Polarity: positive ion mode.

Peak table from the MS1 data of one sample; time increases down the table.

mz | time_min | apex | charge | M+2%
158.165 | 18.17 | 2.8e5 | 1 | -
234.077 | 18.25 | 3.6e5 | - | -
72.081 | 18.25 | 3.5e5 | - | -
273.167 | 18.25 | 6.6e4 | - | -
206.943 | 18.25 | 5.2e4 | - | -
250.177 | 18.25 | 5.0e4 | - | -
484.895 | 18.27 | 8.0e4 | - | -
140.972 | 18.30 | 1.6e5 | - | -
122.006 | 18.32 | 4.7e4 | - | -
84.963 | 18.35 | 1.9e5 | - | -
75.055 | 18.37 | 1.2e5 | - | -
82.089 | 18.37 | 6.4e4 | - | -
286.928 | 18.40 | 9.4e4 | - | -
77.642 | 18.40 | 7.8e4 | - | -
128.963 | 18.42 | 3.2e5 | - | -
865.285 | 18.42 | 2.4e5 | 2 | -
128.942 | 18.42 | 2.2e5 | - | -
275.032 | 18.42 | 1.5e5 | - | -
332.868 | 18.42 | 9.5e4 | - | -
970.746 | 18.44 | 4.2e5 | - | -
128.945 | 18.44 | 3.7e5 | - | -
625.787 | 18.44 | 3.7e5 | - | -
170.950 | 18.44 | 3.5e5 | - | -
84.963 | 18.44 | 3.2e5 | - | -
793.764 | 18.44 | 3.0e5 | - | -
637.795 | 18.44 | 2.8e5 | - | -
528.888 | 18.44 | 2.3e5 | - | -
960.258 | 18.44 | 2.3e5 | - | -
519.822 | 18.44 | 1.7e5 | - | -
801.312 | 18.44 | 1.7e5 | - | -
466.856 | 18.44 | 1.3e5 | - | -
168.887 | 18.44 | 1.2e5 | - | -
358.880 | 18.44 | 1.1e5 | - | -
70.753 | 18.44 | 1.0e5 | - | -
771.782 | 18.47 | 3.6e5 | - | -
426.868 | 18.47 | 3.4e5 | - | -
234.821 | 18.47 | 2.3e5 | - | -
781.302 | 18.47 | 2.1e5 | - | -
274.787 | 18.47 | 1.9e5 | - | -
834.285 | 18.47 | 1.9e5 | - | -
731.754 | 18.47 | 1.9e5 | - | -
728.321 | 18.47 | 1.8e5 | 2 | -
846.746 | 18.47 | 1.6e5 | - | -
877.748 | 18.47 | 1.5e5 | - | -
837.726 | 18.47 | 1.4e5 | - | -
885.293 | 18.47 | 1.2e5 | - | -
806.760 | 18.47 | 1.2e5 | - | -
635.321 | 18.47 | 1.1e5 | - | -
82.089 | 18.47 | 1.0e5 | - | -
100.752 | 18.47 | 1.0e5 | - | -
929.258 | 18.47 | 9.5e4 | - | -
274.922 | 18.49 | 3.9e5 | - | -
466.841 | 18.49 | 3.6e5 | - | -
105.042 | 18.49 | 3.3e5 | - | -
751.774 | 18.49 | 2.8e5 | - | -
854.294 | 18.49 | 2.5e5 | - | -
949.267 | 18.49 | 1.9e5 | 2 | -
638.796 | 18.49 | 1.9e5 | - | -
981.738 | 18.49 | 1.9e5 | - | -
212.033 | 18.49 | 1.9e5 | - | -
559.855 | 18.49 | 1.8e5 | - | -
79.647 | 18.49 | 1.7e5 | - | -
961.728 | 18.49 | 1.4e5 | - | -
88.978 | 18.49 | 1.3e5 | - | -
803.285 | 18.49 | 1.3e5 | - | -
77.204 | 18.49 | 1.2e5 | - | -
341.047 | 18.49 | 1.1e5 | - | -
79.646 | 18.49 | 1.1e5 | - | -
226.904 | 18.49 | 8.1e4 | - | -
110.084 | 18.49 | 7.6e4 | - | -
946.792 | 18.52 | 3.3e5 | - | -
740.784 | 18.52 | 3.1e5 | - | -
907.276 | 18.52 | 2.4e5 | 2 | -
972.720 | 18.52 | 2.3e5 | - | -
994.702 | 18.52 | 2.3e5 | - | -
708.311 | 18.52 | 2.3e5 | - | -
919.738 | 18.52 | 2.2e5 | - | -
835.755 | 18.52 | 2.1e5 | - | -
572.805 | 18.52 | 2.0e5 | - | -
590.856 | 18.52 | 2.0e5 | - | -
887.268 | 18.52 | 1.9e5 | - | -
75.200 | 18.52 | 1.7e5 | - | -
528.855 | 18.52 | 1.7e5 | - | -
77.643 | 18.52 | 1.6e5 | - | -
70.754 | 18.52 | 1.5e5 | - | -
717.330 | 18.52 | 1.4e5 | - | -
747.829 | 18.52 | 1.4e5 | - | -
86.974 | 18.52 | 1.1e5 | - | -
142.967 | 18.52 | 1.1e5 | - | -
91.420 | 18.52 | 1.0e5 | - | -
98.309 | 18.52 | 9.8e4 | - | -
656.801 | 18.54 | 4.2e5 | - | -
711.754 | 18.54 | 4.2e5 | - | -
539.847 | 18.54 | 4.2e5 | - | -
870.701 | 18.54 | 4.1e5 | - | -
169.980 | 18.54 | 4.0e5 | - | -
84.963 | 18.54 | 3.8e5 | - | -
823.293 | 18.54 | 3.3e5 | 2 | -
888.739 | 18.54 | 3.2e5 | - | -
889.746 | 18.54 | 2.9e5 | - | -
398.885 | 18.54 | 2.5e5 | - | -
316.920 | 18.54 | 2.5e5 | - | -
572.821 | 18.54 | 2.4e5 | - | -
759.321 | 18.54 | 2.3e5 | - | -
413.265 | 18.54 | 2.3e5 | - | -
896.286 | 18.54 | 2.3e5 | 2 | -
70.315 | 18.54 | 2.2e5 | - | -
72.758 | 18.54 | 2.1e5 | - | -
941.720 | 18.54 | 1.9e5 | - | -
705.836 | 18.54 | 1.7e5 | - | -
991.259 | 18.54 | 1.7e5 | - | -
675.338 | 18.54 | 1.6e5 | - | -
477.846 | 18.54 | 1.5e5 | - | -
766.741 | 18.54 | 1.3e5 | - | -
316.906 | 18.54 | 1.3e5 | - | -
827.741 | 18.54 | 1.2e5 | - | -
719.303 | 18.54 | 1.2e5 | - | -
647.783 | 18.54 | 1.1e5 | - | -
75.199 | 18.54 | 1.1e5 | - | -
107.641 | 18.54 | 9.9e4 | - | -
80.085 | 18.54 | 8.6e4 | - | -
462.878 | 18.54 | 8.3e4 | - | -
89.416 | 18.54 | 8.2e4 | - | -
536.166 | 18.54 | 7.3e4 | - | -
976.666 | 18.57 | 3.9e5 | - | -
678.769 | 18.57 | 3.3e5 | - | -
770.312 | 18.57 | 3.2e5 | 2 | -
824.765 | 18.57 | 3.1e5 | - | -
572.851 | 18.57 | 2.6e5 | - | -
739.312 | 18.57 | 2.4e5 | - | -
697.320 | 18.57 | 2.4e5 | - | -
700.767 | 18.57 | 2.4e5 | - | -
168.939 | 18.57 | 2.2e5 | - | -
812.304 | 18.57 | 1.8e5 | 2 | -
938.277 | 18.57 | 1.8e5 | - | -
792.293 | 18.57 | 1.6e5 | - | -
750.301 | 18.57 | 1.5e5 | - | -
814.275 | 18.57 | 1.4e5 | - | -
663.846 | 18.57 | 1.2e5 | - | -
784.778 | 18.57 | 1.2e5 | - | -
128.968 | 18.59 | 3.4e5 | - | -
128.939 | 18.59 | 3.2e5 | - | -
939.748 | 18.59 | 2.7e5 | - | -
686.330 | 18.59 | 2.3e5 | - | -
234.824 | 18.59 | 2.2e5 | - | -
644.339 | 18.59 | 1.9e5 | - | -
677.310 | 18.59 | 1.9e5 | - | -
497.856 | 18.59 | 1.9e5 | - | -
104.008 | 18.59 | 1.8e5 | - | -
689.773 | 18.59 | 1.7e5 | - | -
655.330 | 18.59 | 1.7e5 | - | -
553.313 | 18.59 | 1.6e5 | - | -
248.931 | 18.59 | 1.5e5 | - | -
761.293 | 18.59 | 1.4e5 | 2 | -
73.196 | 18.59 | 1.4e5 | - | -
413.859 | 18.59 | 1.4e5 | - | -
854.793 | 18.59 | 1.3e5 | - | -
168.889 | 18.59 | 1.3e5 | - | -
784.744 | 18.59 | 1.3e5 | - | -
843.302 | 18.59 | 1.2e5 | - | -
921.713 | 18.59 | 1.2e5 | - | -
73.195 | 18.59 | 1.0e5 | - | -
70.314 | 18.59 | 9.9e4 | - | -
84.970 | 18.59 | 7.3e4 | - | -
886.764 | 18.61 | 3.9e5 | - | -
209.972 | 18.61 | 3.0e5 | - | -
234.933 | 18.61 | 2.7e5 | - | -
625.801 | 18.61 | 2.5e5 | - | -
634.850 | 18.61 | 2.1e5 | - | -
815.746 | 18.61 | 2.1e5 | - | -
624.330 | 18.61 | 2.0e5 | - | -
876.276 | 18.61 | 2.0e5 | - | -
908.746 | 18.61 | 1.9e5 | - | -
292.876 | 18.61 | 1.9e5 | - | -
805.759 | 18.61 | 1.8e5 | - | -
274.792 | 18.61 | 1.8e5 | - | -
435.855 | 18.61 | 1.6e5 | - | -
317.916 | 18.61 | 1.6e5 | - | -
315.906 | 18.61 | 1.5e5 | - | -
210.943 | 18.61 | 1.3e5 | - | -
356.913 | 18.61 | 1.3e5 | - | -
753.745 | 18.61 | 1.3e5 | - | -
971.249 | 18.61 | 1.0e5 | - | -
103.194 | 18.61 | 7.2e4 | - | -
550.838 | 18.64 | 3.9e5 | - | -
519.839 | 18.64 | 3.8e5 | - | -
526.832 | 18.64 | 2.9e5 | - | -
583.810 | 18.64 | 2.5e5 | - | -
234.902 | 18.64 | 2.5e5 | - | -
274.890 | 18.64 | 2.1e5 | - | -
213.110 | 18.64 | 2.1e5 | - | -
783.777 | 18.64 | 1.9e5 | - | -
666.321 | 18.64 | 1.8e5 | - | -
765.740 | 18.64 | 1.8e5 | - | -
128.995 | 18.64 | 1.5e5 | - | -
660.778 | 18.64 | 1.4e5 | - | -
699.769 | 18.64 | 1.3e5 | - | -
802.783 | 18.66 | 4.1e5 | - | -
855.764 | 18.66 | 3.7e5 | - | -
897.755 | 18.66 | 2.7e5 | - | -
